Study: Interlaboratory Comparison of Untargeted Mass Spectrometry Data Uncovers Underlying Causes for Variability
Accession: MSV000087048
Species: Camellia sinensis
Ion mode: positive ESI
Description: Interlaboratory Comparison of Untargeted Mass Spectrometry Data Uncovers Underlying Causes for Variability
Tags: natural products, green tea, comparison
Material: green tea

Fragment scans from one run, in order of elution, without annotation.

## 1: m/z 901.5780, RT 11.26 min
# MID (10-40%)
625.266 624.253 607.249 886.556 661.302 576.270 606.289 873.548 593.242 626.266
# HIGH (40-100%)
605.240 623.250 883.533 884.538 885.545 606.244 575.265

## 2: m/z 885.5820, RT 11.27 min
# LOW (0-10%)
611.248 547.233 857.556 515.243 871.565 610.266 606.250
# MID (10-40%)
576.270 869.556 608.258 870.562 609.267 593.243
# HIGH (40-100%)
575.266 607.255

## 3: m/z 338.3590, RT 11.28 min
# MID (10-40%)
111.119 149.133 322.318 135.117 95.086 128.108 121.102 109.101 304.307 114.092 163.149 69.070 81.070 100.076 123.117 97.065 139.112
# HIGH (40-100%)
321.315 256.264 303.305 97.102 83.086

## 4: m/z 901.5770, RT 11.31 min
# LOW (0-10%)
871.537
# MID (10-40%)
606.241 624.256 625.263 885.548 884.540 607.250 886.558 576.267 661.300 606.286 626.267 873.546 593.239
# HIGH (40-100%)
605.239 623.249 575.265 883.538

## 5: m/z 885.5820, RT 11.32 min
# LOW (0-10%)
611.247 871.552 857.558 515.244 547.232 610.274 858.560 606.245
# MID (10-40%)
576.269 869.554 608.257 870.559 609.265 593.241
# HIGH (40-100%)
575.266 607.254

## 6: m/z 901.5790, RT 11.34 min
# LOW (0-10%)
547.270 593.241 873.549 626.268 887.564 874.552
# MID (10-40%)
624.255 625.263 884.542 607.253 885.550 886.553 661.302 576.271 606.291
# HIGH (40-100%)
605.239 623.251 575.266 606.243 883.535

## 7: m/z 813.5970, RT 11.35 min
# LOW (0-10%)
282.049 415.037 341.021
# MID (10-40%)
536.274 356.071 221.085 534.264 357.068 429.088
# HIGH (40-100%)
355.070 535.271 281.051

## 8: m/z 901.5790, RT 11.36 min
# LOW (0-10%)
547.272 873.548 626.264 887.564 662.310
# MID (10-40%)
606.241 883.538 625.264 624.255 885.552 884.538 607.260 576.267 886.555 606.284 661.302 593.237
# HIGH (40-100%)
605.240 623.250 575.266

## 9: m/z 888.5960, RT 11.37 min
# LOW (0-10%)
612.250 872.544 610.266 608.255 515.242 613.258 516.247 311.295
# MID (10-40%)
593.239 870.560 611.250 869.556 871.552 577.274 594.245 609.267
# HIGH (40-100%)
575.266 576.269

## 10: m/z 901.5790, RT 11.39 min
# LOW (0-10%)
547.269 887.564 589.249 593.284 591.256
# MID (10-40%)
624.254 625.263 883.536 885.546 884.537 886.560 607.251 576.272 661.301 593.239 606.292 873.548 626.264
# HIGH (40-100%)
605.239 623.250 575.266 606.245

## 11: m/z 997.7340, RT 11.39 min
# LOW (0-10%)
997.796 997.604
# HIGH (40-100%)
997.701

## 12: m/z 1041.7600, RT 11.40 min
# LOW (0-10%)
1041.826 1041.624
# HIGH (40-100%)
1041.727

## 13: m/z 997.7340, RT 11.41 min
# LOW (0-10%)
997.790
# HIGH (40-100%)
997.701

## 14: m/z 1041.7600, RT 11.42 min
# LOW (0-10%)
1041.823 1041.628
# HIGH (40-100%)
1041.726

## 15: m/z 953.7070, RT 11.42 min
# LOW (0-10%)
953.768 953.533 953.588
# HIGH (40-100%)
953.673

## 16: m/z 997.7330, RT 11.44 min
# LOW (0-10%)
997.795 997.605
# HIGH (40-100%)
997.699

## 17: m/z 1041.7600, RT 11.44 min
# LOW (0-10%)
1041.822 1041.632
# HIGH (40-100%)
1041.725

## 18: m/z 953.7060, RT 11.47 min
# LOW (0-10%)
953.771 953.580 953.507
# HIGH (40-100%)
953.674

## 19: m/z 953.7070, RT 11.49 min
# LOW (0-10%)
953.771 953.502 953.574
# HIGH (40-100%)
953.673

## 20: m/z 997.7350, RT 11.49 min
# HIGH (40-100%)
911.644

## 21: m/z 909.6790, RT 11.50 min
# LOW (0-10%)
909.743 909.546
# HIGH (40-100%)
909.648

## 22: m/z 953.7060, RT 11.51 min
# LOW (0-10%)
953.771 953.577 953.497
# HIGH (40-100%)
953.674

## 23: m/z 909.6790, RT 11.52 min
# LOW (0-10%)
909.747 909.543
# HIGH (40-100%)
909.648

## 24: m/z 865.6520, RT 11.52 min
# LOW (0-10%)
865.714 865.530
# HIGH (40-100%)
865.622

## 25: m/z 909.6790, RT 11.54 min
# LOW (0-10%)
909.744 909.543
# HIGH (40-100%)
909.649

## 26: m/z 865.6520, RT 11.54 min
# LOW (0-10%)
865.718 865.522 866.021
# HIGH (40-100%)
865.622

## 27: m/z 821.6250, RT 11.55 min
# LOW (0-10%)
821.685 821.509 821.393
# HIGH (40-100%)
821.596

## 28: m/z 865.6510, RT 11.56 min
# LOW (0-10%)
865.715 865.525
# HIGH (40-100%)
865.621

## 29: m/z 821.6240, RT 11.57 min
# LOW (0-10%)
821.686 821.503
# HIGH (40-100%)
821.595

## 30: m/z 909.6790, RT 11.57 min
# LOW (0-10%)
909.535 909.444 908.535 909.477 909.790 908.658
# HIGH (40-100%)
909.647

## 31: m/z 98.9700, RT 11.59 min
# MID (10-40%)
56.086
# HIGH (40-100%)
79.019 68.964 61.003 70.013

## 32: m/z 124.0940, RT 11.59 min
# LOW (0-10%)
85.054 61.006 72.007
# MID (10-40%)
83.060 82.053 113.088 85.942 83.017 88.025
# HIGH (40-100%)
84.959 84.044 60.957 81.015

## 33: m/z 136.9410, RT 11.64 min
# MID (10-40%)
80.974
# HIGH (40-100%)
98.985 98.962

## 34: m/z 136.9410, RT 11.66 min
# MID (10-40%)
80.974
# HIGH (40-100%)
98.985 98.962

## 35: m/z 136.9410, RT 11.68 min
# MID (10-40%)
80.974
# HIGH (40-100%)
98.985 98.962

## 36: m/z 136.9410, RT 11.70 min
# LOW (0-10%)
116.975
# MID (10-40%)
80.974
# HIGH (40-100%)
98.985 98.962

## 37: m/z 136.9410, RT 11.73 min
# MID (10-40%)
80.973
# HIGH (40-100%)
98.985 98.962

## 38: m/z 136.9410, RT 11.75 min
# MID (10-40%)
80.974
# HIGH (40-100%)
98.985 98.962

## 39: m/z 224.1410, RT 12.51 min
# LOW (0-10%)
79.054 97.971 166.059 167.909 101.953 141.960 91.054 165.911 153.913 60.081 190.923 100.931
# MID (10-40%)
121.065 93.071
# HIGH (40-100%)
165.055

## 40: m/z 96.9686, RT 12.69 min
# MID (10-40%)
51.287 66.285 66.124
# HIGH (40-100%)
80.972 53.395 80.979
